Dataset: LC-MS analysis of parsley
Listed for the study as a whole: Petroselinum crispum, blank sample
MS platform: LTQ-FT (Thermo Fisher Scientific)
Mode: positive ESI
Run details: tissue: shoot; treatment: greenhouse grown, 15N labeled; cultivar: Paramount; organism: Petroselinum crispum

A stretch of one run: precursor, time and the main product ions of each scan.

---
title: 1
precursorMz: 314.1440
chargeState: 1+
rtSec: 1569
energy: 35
peaks:
  - [133.9384, 230]
  - [134.8513, 209]
  - [152.0201, 637]
  - [271.1936, 39]
  - [278.8547, 118]
  - [286.2407, 144]
  - [295.1476, 58]
  - [296.2490, 839]
  - [296.9279, 999]
  - [304.8046, 65]

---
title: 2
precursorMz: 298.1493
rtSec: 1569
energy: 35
peaks:
  - [207.0661, 72]
  - [221.0590, 221]
  - [222.0630, 85]
  - [239.0957, 121]
  - [240.2245, 42]
  - [263.0554, 47]
  - [279.1999, 999]
  - [280.1936, 472]

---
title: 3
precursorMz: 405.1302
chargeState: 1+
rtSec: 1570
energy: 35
peaks:
  - [140.0257, 58]
  - [140.9861, 999]
  - [273.0840, 698]

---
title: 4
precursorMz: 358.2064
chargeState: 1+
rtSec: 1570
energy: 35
peaks:
  - [150.9638, 999]
  - [312.1949, 30]
  - [312.9069, 166]
  - [340.3268, 324]

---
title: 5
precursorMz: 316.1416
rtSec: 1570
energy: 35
peaks:
  - [134.1713, 60]
  - [136.0292, 220]
  - [151.9961, 106]
  - [153.0429, 149]
  - [154.0575, 236]
  - [184.0636, 91]
  - [228.1516, 129]
  - [263.0427, 460]
  - [272.1097, 119]
  - [273.2189, 134]
  - [274.9200, 134]
  - [280.0084, 92]
  - [280.7868, 378]
  - [287.1447, 221]
  - [297.2067, 438]
  - [298.1157, 999]
  - [298.7551, 956]
  - [307.1680, 236]

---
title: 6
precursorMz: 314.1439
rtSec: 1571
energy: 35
peaks:
  - [134.0257, 248]
  - [134.9901, 207]
  - [152.1127, 658]
  - [271.0514, 88]
  - [279.0589, 121]
  - [286.3395, 179]
  - [295.6845, 293]
  - [296.3458, 866]
  - [297.0165, 999]
  - [304.7134, 120]

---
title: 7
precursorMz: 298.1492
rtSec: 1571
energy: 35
peaks:
  - [118.9172, 43]
  - [207.0915, 66]
  - [221.1381, 231]
  - [222.1341, 83]
  - [239.1028, 98]
  - [240.1720, 52]
  - [263.0200, 84]
  - [279.2311, 999]
  - [280.2531, 469]

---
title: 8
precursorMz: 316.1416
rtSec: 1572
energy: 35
peaks:
  - [135.9809, 73]
  - [154.1292, 155]
  - [184.1102, 69]
  - [199.1554, 37]
  - [204.8518, 43]
  - [228.0219, 125]
  - [235.0433, 68]
  - [248.0118, 58]
  - [252.1735, 47]
  - [256.2702, 85]
  - [263.1196, 452]
  - [270.1078, 77]
  - [273.1418, 82]
  - [280.7218, 582]
  - [284.2653, 47]
  - [297.9314, 999]
  - [298.8939, 919]
  - [307.2137, 95]

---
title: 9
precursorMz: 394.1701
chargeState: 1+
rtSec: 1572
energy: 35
peaks:
  - [133.1022, 421]
  - [137.0441, 100]
  - [179.0503, 326]
  - [180.8128, 163]
  - [196.8989, 999]
  - [232.0090, 85]
  - [263.1961, 98]
  - [302.1616, 136]
  - [310.1169, 81]
  - [311.0701, 122]
  - [314.7648, 123]
  - [323.2963, 95]
  - [335.2697, 229]
  - [341.1451, 87]
  - [349.1275, 133]
  - [361.1364, 113]
  - [376.2171, 280]
  - [378.9655, 98]

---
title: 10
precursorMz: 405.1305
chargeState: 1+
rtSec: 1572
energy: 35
peaks:
  - [139.9978, 61]
  - [141.0319, 999]
  - [272.2440, 49]
  - [273.0690, 636]

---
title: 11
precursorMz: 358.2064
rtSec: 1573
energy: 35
peaks:
  - [151.0710, 999]
  - [312.2186, 35]
  - [312.8266, 146]
  - [340.3288, 355]

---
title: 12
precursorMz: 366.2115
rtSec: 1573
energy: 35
peaks:
  - [123.1596, 54]
  - [197.9425, 78]
  - [203.0848, 65]
  - [204.0130, 999]
  - [215.1579, 59]
  - [218.1764, 53]
  - [248.0538, 120]
  - [251.1566, 53]
  - [259.8293, 149]
  - [319.9934, 77]
  - [324.2829, 65]
  - [335.2064, 54]
  - [338.0871, 76]
  - [339.3023, 118]
  - [346.3381, 95]
  - [348.0323, 222]
  - [350.3670, 220]
  - [356.8904, 236]

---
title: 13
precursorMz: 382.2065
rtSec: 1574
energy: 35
peaks:
  - [111.9959, 68]
  - [149.0418, 999]
  - [151.1113, 157]
  - [166.8535, 733]
  - [169.0222, 121]
  - [186.0098, 68]
  - [219.0782, 156]
  - [220.1372, 65]
  - [275.1075, 88]
  - [280.8954, 66]
  - [292.9742, 617]
  - [311.1400, 245]
  - [321.7156, 115]
  - [338.2197, 66]
  - [341.0486, 101]
  - [364.3142, 488]
  - [365.1773, 118]
  - [367.2605, 85]

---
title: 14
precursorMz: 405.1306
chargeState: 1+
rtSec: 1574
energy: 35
peaks:
  - [140.9060, 999]
  - [272.2628, 38]
  - [273.1668, 729]

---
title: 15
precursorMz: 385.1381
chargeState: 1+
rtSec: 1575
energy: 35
peaks:
  - [147.0415, 31]
  - [205.0028, 99]
  - [219.2230, 53]
  - [222.9918, 130]
  - [229.0842, 61]
  - [247.1064, 89]
  - [265.0532, 690]
  - [331.1686, 41]
  - [349.1855, 206]
  - [367.0963, 999]

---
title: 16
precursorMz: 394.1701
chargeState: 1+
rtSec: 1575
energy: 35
peaks:
  - [133.0377, 208]
  - [163.1152, 96]
  - [178.9517, 253]
  - [180.9109, 179]
  - [196.9357, 999]
  - [226.0594, 71]
  - [272.9640, 112]
  - [318.1235, 69]
  - [323.1829, 108]
  - [341.1755, 77]
  - [348.1034, 179]
  - [350.1313, 84]
  - [364.0431, 77]
  - [366.2537, 95]
  - [372.9296, 130]
  - [375.4383, 81]
  - [376.1629, 207]
  - [377.1189, 71]

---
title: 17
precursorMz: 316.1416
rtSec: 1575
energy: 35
peaks:
  - [153.9429, 96]
  - [228.1938, 123]
  - [235.1389, 78]
  - [250.0754, 72]
  - [262.8186, 615]
  - [270.0721, 77]
  - [270.9905, 100]
  - [272.2595, 83]
  - [273.9757, 207]
  - [275.0887, 75]
  - [280.6901, 413]
  - [286.2134, 89]
  - [287.3381, 273]
  - [293.2921, 81]
  - [297.2430, 358]
  - [298.1871, 999]
  - [298.8347, 727]
  - [306.9995, 210]

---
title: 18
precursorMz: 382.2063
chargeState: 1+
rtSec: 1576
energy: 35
peaks:
  - [131.0281, 109]
  - [148.9736, 539]
  - [166.9678, 999]
  - [168.9491, 124]
  - [184.8784, 95]
  - [203.0713, 119]
  - [220.0623, 106]
  - [264.8188, 90]
  - [292.9991, 416]
  - [296.0506, 91]
  - [300.1777, 127]
  - [311.0940, 306]
  - [336.4037, 105]
  - [346.8537, 385]
  - [361.1614, 106]
  - [364.0864, 357]
  - [364.7358, 231]
  - [373.1126, 326]

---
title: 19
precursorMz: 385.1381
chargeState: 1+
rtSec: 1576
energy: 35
peaks:
  - [147.0172, 32]
  - [205.0991, 92]
  - [219.0979, 55]
  - [223.1295, 122]
  - [229.1030, 42]
  - [247.0865, 90]
  - [265.1862, 561]
  - [331.0997, 41]
  - [349.1407, 180]
  - [367.1192, 999]

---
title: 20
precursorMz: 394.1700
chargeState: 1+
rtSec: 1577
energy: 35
peaks:
  - [132.9637, 141]
  - [137.0050, 303]
  - [148.8640, 78]
  - [178.9475, 150]
  - [197.0323, 999]
  - [232.1333, 89]
  - [256.9303, 85]
  - [262.9736, 91]
  - [305.2024, 94]
  - [322.8890, 130]
  - [329.8029, 113]
  - [338.3912, 83]
  - [347.7358, 127]
  - [350.2148, 152]
  - [357.9434, 232]
  - [358.7851, 482]
  - [371.3713, 80]
  - [377.1599, 76]

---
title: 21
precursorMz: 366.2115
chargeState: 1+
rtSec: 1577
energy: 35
peaks:
  - [173.9117, 143]
  - [187.0233, 156]
  - [190.2062, 134]
  - [204.0730, 999]
  - [245.8496, 136]
  - [264.1353, 118]
  - [268.0652, 165]
  - [273.1011, 130]
  - [286.2555, 105]
  - [289.8947, 107]
  - [295.7127, 156]
  - [320.0200, 160]
  - [320.9624, 117]
  - [333.1063, 102]
  - [338.2356, 127]
  - [348.1563, 443]
  - [349.1002, 226]
  - [356.8861, 205]

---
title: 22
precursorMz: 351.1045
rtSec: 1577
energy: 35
peaks:
  - [171.0077, 81]
  - [188.1204, 142]
  - [189.0056, 207]
  - [199.1349, 56]
  - [221.2525, 77]
  - [246.8463, 78]
  - [259.0622, 81]
  - [262.8884, 48]
  - [268.2641, 83]
  - [270.1153, 73]
  - [271.3044, 56]
  - [291.1048, 57]
  - [297.2657, 53]
  - [305.2122, 247]
  - [308.1533, 62]
  - [309.1972, 129]
  - [328.9450, 76]
  - [333.1646, 999]

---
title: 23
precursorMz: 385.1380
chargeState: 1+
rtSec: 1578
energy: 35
peaks:
  - [147.0923, 33]
  - [205.0826, 101]
  - [219.1393, 51]
  - [223.0292, 121]
  - [229.0608, 48]
  - [247.0367, 85]
  - [265.0439, 628]
  - [331.1601, 46]
  - [349.1531, 182]
  - [367.1761, 999]

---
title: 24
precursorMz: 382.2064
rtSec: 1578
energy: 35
peaks:
  - [130.0394, 67]
  - [131.1008, 73]
  - [148.9843, 712]
  - [167.0798, 999]
  - [169.0814, 179]
  - [184.1357, 101]
  - [236.8093, 245]
  - [288.3126, 73]
  - [291.3441, 160]
  - [292.9174, 575]
  - [310.9562, 387]
  - [328.8795, 208]
  - [339.3581, 115]
  - [347.1348, 255]
  - [350.9229, 87]
  - [353.0796, 70]
  - [361.9208, 69]
  - [364.1644, 422]

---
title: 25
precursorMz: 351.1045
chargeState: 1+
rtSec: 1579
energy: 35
peaks:
  - [147.0700, 165]
  - [156.1598, 123]
  - [159.1368, 122]
  - [187.9771, 158]
  - [217.1422, 331]
  - [236.9458, 110]
  - [243.1667, 174]
  - [277.2750, 148]
  - [282.8118, 233]
  - [290.1982, 198]
  - [291.0095, 153]
  - [294.1781, 118]
  - [304.9886, 205]
  - [306.1504, 186]
  - [307.0764, 560]
  - [308.2485, 298]
  - [331.1231, 172]
  - [333.1884, 999]

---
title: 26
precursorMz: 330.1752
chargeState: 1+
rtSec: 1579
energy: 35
peaks:
  - [101.9697, 44]
  - [105.9777, 60]
  - [151.0319, 308]
  - [286.2926, 35]
  - [294.8763, 35]
  - [311.2833, 56]
  - [312.3572, 999]
  - [313.0653, 836]
  - [320.8306, 41]

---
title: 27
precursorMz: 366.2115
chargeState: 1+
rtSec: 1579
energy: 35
peaks:
  - [171.0453, 54]
  - [186.8133, 55]
  - [203.0726, 46]
  - [203.9766, 999]
  - [221.7940, 49]
  - [270.1661, 46]
  - [271.7834, 91]
  - [275.9860, 96]
  - [285.3116, 71]
  - [290.0461, 50]
  - [300.1890, 83]
  - [302.3181, 52]
  - [320.1311, 97]
  - [323.0068, 55]
  - [325.0129, 47]
  - [330.0951, 135]
  - [348.1129, 344]
  - [356.9083, 119]

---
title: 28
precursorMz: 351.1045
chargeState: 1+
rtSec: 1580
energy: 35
peaks:
  - [111.9640, 133]
  - [188.1046, 400]
  - [189.1103, 700]
  - [219.1527, 268]
  - [244.8359, 130]
  - [247.0469, 170]
  - [251.0838, 98]
  - [260.8918, 121]
  - [276.0871, 165]
  - [289.2300, 141]
  - [305.1815, 788]
  - [306.9461, 98]
  - [308.8235, 208]
  - [312.8130, 169]
  - [323.1265, 139]
  - [324.0405, 280]
  - [333.0874, 999]
  - [341.3169, 340]

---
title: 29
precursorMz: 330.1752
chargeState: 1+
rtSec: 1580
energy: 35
peaks:
  - [102.0248, 71]
  - [105.9846, 72]
  - [151.0565, 999]
  - [166.9965, 36]
  - [168.0089, 53]
  - [199.0945, 39]
  - [226.1712, 36]
  - [284.2222, 36]
  - [295.1405, 57]
  - [311.1644, 242]
  - [311.8021, 133]

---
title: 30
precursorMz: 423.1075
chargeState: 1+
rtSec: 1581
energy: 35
peaks:
  - [170.9273, 312]
  - [260.9725, 999]
  - [387.0863, 31]
  - [405.0070, 96]

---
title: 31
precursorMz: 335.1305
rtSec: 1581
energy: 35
peaks:
  - [173.1065, 999]
  - [317.0302, 52]

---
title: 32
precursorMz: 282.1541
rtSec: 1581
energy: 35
peaks:
  - [162.8318, 47]
  - [180.1332, 58]
  - [198.0293, 33]
  - [199.9656, 63]
  - [211.1515, 34]
  - [219.8147, 56]
  - [229.0406, 999]
  - [235.7891, 51]
  - [246.9807, 196]
  - [264.1263, 162]
  - [264.8998, 104]
  - [268.1392, 35]

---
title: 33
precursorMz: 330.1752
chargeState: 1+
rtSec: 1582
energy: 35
peaks:
  - [151.0570, 230]
  - [312.0273, 37]
  - [312.7711, 999]

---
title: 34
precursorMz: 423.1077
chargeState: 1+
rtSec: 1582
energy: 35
peaks:
  - [170.9590, 335]
  - [260.9847, 999]
  - [387.2264, 32]
  - [405.0302, 91]

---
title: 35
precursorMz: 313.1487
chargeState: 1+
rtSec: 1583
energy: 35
peaks:
  - [151.0818, 729]
  - [167.1081, 165]
  - [179.1244, 79]
  - [183.0355, 288]
  - [191.0710, 92]
  - [196.9647, 109]
  - [215.0655, 81]
  - [243.1349, 95]
  - [253.1931, 90]
  - [267.0984, 119]
  - [269.0960, 82]
  - [271.0224, 156]
  - [277.0332, 170]
  - [284.9306, 163]
  - [286.1168, 78]
  - [294.2478, 242]
  - [295.1249, 999]
  - [304.0306, 662]

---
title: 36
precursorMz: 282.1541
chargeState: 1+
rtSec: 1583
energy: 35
peaks:
  - [85.0222, 91]
  - [103.1087, 33]
  - [162.9543, 129]
  - [180.1206, 36]
  - [200.0544, 146]
  - [228.9921, 999]
  - [235.9207, 49]
  - [245.9540, 66]
  - [246.8525, 351]
  - [264.0891, 122]
  - [264.9900, 190]
  - [267.1360, 56]

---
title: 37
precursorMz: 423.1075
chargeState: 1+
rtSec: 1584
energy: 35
peaks:
  - [170.9694, 317]
  - [261.0030, 999]
  - [387.1440, 34]
  - [405.0916, 89]

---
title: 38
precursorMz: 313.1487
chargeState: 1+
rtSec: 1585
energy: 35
peaks:
  - [151.1212, 704]
  - [167.1311, 222]
  - [168.0948, 45]
  - [175.0459, 42]
  - [180.9892, 43]
  - [183.0906, 135]
  - [211.1514, 50]
  - [223.1322, 101]
  - [243.1686, 96]
  - [253.1778, 64]
  - [267.1019, 190]
  - [268.2719, 218]
  - [269.0220, 95]
  - [271.1936, 198]
  - [271.8778, 39]
  - [285.0604, 122]
  - [295.1058, 999]
  - [304.2126, 328]

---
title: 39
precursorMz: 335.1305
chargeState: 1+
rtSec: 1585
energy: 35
peaks:
  - [172.9868, 999]
  - [317.1392, 35]

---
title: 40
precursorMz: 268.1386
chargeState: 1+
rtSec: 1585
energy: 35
peaks:
  - [86.0293, 52]
  - [136.1776, 106]
  - [143.9627, 48]
  - [151.8869, 59]
  - [182.0103, 265]
  - [197.0443, 236]
  - [198.0851, 83]
  - [208.1219, 34]
  - [210.1377, 39]
  - [212.0420, 123]
  - [224.1386, 97]
  - [227.1046, 155]
  - [240.1523, 127]
  - [249.3091, 39]
  - [250.1044, 999]
  - [251.0327, 348]
  - [253.0406, 199]

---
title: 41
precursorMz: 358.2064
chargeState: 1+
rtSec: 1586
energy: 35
peaks:
  - [133.1555, 44]
  - [151.0254, 999]
  - [152.0433, 609]
  - [312.7021, 59]
  - [314.2085, 184]
  - [340.4150, 408]
  - [341.3965, 309]
  - [349.6624, 40]

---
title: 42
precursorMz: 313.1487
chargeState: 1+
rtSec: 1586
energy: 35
peaks:
  - [147.0084, 40]
  - [150.9441, 768]
  - [167.0547, 316]
  - [183.0971, 199]
  - [203.0730, 51]
  - [207.1567, 77]
  - [242.9485, 71]
  - [251.1130, 42]
  - [267.1001, 225]
  - [268.0591, 91]
  - [268.9301, 78]
  - [271.0362, 193]
  - [281.1391, 42]
  - [284.7108, 238]
  - [294.9638, 999]
  - [296.2972, 121]
  - [304.0850, 147]
  - [311.2561, 52]

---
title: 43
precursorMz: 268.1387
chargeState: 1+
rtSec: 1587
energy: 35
peaks:
  - [88.9887, 194]
  - [146.9126, 58]
  - [154.1426, 57]
  - [170.0282, 55]
  - [176.1026, 142]
  - [180.0642, 58]
  - [182.0967, 96]
  - [195.9266, 76]
  - [212.1233, 68]
  - [232.2627, 171]
  - [232.9798, 705]
  - [240.1749, 81]
  - [249.2318, 65]
  - [250.0668, 901]
  - [251.0306, 999]
  - [252.2203, 81]
  - [253.0699, 93]
  - [258.8594, 116]

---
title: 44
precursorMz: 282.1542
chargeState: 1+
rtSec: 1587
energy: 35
peaks:
  - [84.9855, 85]
  - [163.0552, 60]
  - [200.0596, 35]
  - [228.8706, 999]
  - [246.7192, 394]
  - [264.1107, 101]
  - [273.1913, 37]

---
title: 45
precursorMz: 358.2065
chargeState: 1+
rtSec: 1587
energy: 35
peaks:
  - [151.0179, 999]
  - [151.9844, 604]
  - [312.9375, 109]
  - [313.9048, 199]

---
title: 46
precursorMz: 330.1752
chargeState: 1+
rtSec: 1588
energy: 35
peaks:
  - [102.0468, 34]
  - [106.0940, 61]
  - [150.9572, 68]
  - [169.0413, 42]
  - [178.9941, 67]
  - [214.8609, 31]
  - [252.9630, 66]
  - [254.7420, 40]
  - [285.1722, 71]
  - [286.3067, 82]
  - [295.0729, 30]
  - [312.3778, 999]

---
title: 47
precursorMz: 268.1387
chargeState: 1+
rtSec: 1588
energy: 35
peaks:
  - [88.9256, 174]
  - [122.9481, 53]
  - [151.8946, 37]
  - [153.9985, 33]
  - [182.1633, 55]
  - [190.0762, 38]
  - [197.0157, 172]
  - [208.7916, 48]
  - [211.9887, 57]
  - [221.9992, 204]
  - [223.0469, 81]
  - [232.8127, 706]
  - [240.0141, 57]
  - [240.9762, 40]
  - [250.2222, 999]
  - [251.1098, 356]
  - [259.0782, 58]

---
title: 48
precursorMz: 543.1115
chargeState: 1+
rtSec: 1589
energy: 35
peaks:
  - [233.0933, 68]
  - [309.0887, 100]
  - [319.1096, 60]
  - [336.2781, 120]
  - [336.9924, 999]
  - [412.0085, 99]
  - [413.0613, 829]
  - [525.0941, 128]

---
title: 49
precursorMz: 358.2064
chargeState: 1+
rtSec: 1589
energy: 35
peaks:
  - [151.0736, 999]
  - [152.0154, 620]
  - [312.3051, 52]
  - [313.2202, 86]
  - [313.9681, 270]
  - [340.3853, 593]
  - [341.3271, 289]

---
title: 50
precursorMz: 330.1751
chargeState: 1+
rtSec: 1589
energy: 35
peaks:
  - [101.8902, 37]
  - [105.9699, 78]
  - [151.0066, 63]
  - [167.1568, 56]
  - [169.0429, 54]
  - [215.0715, 40]
  - [252.9092, 72]
  - [254.8932, 68]
  - [286.3117, 100]
  - [289.8463, 32]
  - [294.9169, 51]
  - [312.3368, 999]

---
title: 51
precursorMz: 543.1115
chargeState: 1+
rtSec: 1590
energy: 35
peaks:
  - [235.0989, 37]
  - [311.2148, 92]
  - [321.0840, 36]
  - [337.0345, 35]
  - [338.0949, 60]
  - [339.0268, 396]
  - [397.1384, 37]
  - [412.9111, 30]
  - [414.0602, 97]
  - [415.0988, 999]
  - [469.1615, 119]
  - [527.1599, 109]

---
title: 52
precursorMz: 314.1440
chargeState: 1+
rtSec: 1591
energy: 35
peaks:
  - [134.9308, 291]
  - [295.7671, 118]
  - [296.6892, 999]

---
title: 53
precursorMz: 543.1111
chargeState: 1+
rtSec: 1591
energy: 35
peaks:
  - [233.0225, 53]
  - [309.1292, 95]
  - [319.0671, 38]
  - [336.1546, 96]
  - [337.0135, 999]
  - [412.2293, 105]
  - [413.0701, 766]
  - [525.1375, 139]

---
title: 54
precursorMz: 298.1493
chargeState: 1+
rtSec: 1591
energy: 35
peaks:
  - [100.9889, 152]
  - [118.9065, 756]
  - [135.9936, 182]
  - [180.0943, 420]
  - [207.0307, 46]
  - [208.2204, 40]
  - [222.2628, 67]
  - [239.0817, 139]
  - [240.2224, 64]
  - [253.0671, 85]
  - [254.1588, 40]
  - [256.1469, 65]
  - [262.9555, 874]
  - [274.7821, 50]
  - [279.2285, 999]
  - [280.2088, 759]
  - [280.8716, 416]
  - [283.9504, 42]

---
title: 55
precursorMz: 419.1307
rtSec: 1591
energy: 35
peaks:
  - [135.0576, 53]
  - [153.0533, 121]
  - [171.0572, 192]
  - [333.2234, 282]
  - [339.2519, 45]
  - [357.2130, 356]
  - [375.1960, 999]
  - [401.2780, 538]

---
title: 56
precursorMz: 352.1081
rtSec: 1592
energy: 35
peaks:
  - [115.1394, 200]
  - [143.9631, 136]
  - [171.0947, 311]
  - [190.1243, 421]
  - [203.8748, 192]
  - [209.9975, 236]
  - [220.1941, 136]
  - [254.2003, 562]
  - [263.7748, 182]
  - [283.1077, 249]
  - [292.1096, 142]
  - [306.0159, 999]
  - [307.8936, 497]
  - [316.0956, 229]
  - [333.6603, 478]
  - [334.9977, 273]
  - [338.4134, 200]
  - [343.2044, 565]

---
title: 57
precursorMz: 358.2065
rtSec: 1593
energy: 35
peaks:
  - [151.0235, 999]
  - [312.9957, 142]
  - [340.3620, 109]

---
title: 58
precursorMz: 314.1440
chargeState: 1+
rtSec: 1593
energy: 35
peaks:
  - [134.9212, 328]
  - [286.3267, 46]
  - [295.3161, 61]
  - [295.9788, 73]
  - [296.7294, 999]

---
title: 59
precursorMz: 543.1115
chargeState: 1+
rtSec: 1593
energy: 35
peaks:
  - [233.0344, 60]
  - [309.1173, 110]
  - [319.0429, 41]
  - [336.9573, 999]
  - [413.0312, 706]
  - [525.0833, 157]

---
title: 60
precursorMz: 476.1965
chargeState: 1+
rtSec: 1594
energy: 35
peaks:
  - [162.9886, 101]
  - [261.0112, 40]
  - [278.8934, 94]
  - [281.7008, 46]
  - [282.8608, 165]
  - [296.9144, 212]
  - [303.1009, 46]
  - [320.8644, 647]
  - [334.8851, 56]
  - [335.9109, 40]
  - [338.7950, 776]
  - [429.4975, 40]
  - [447.1223, 58]
  - [458.4586, 999]
  - [459.1833, 451]
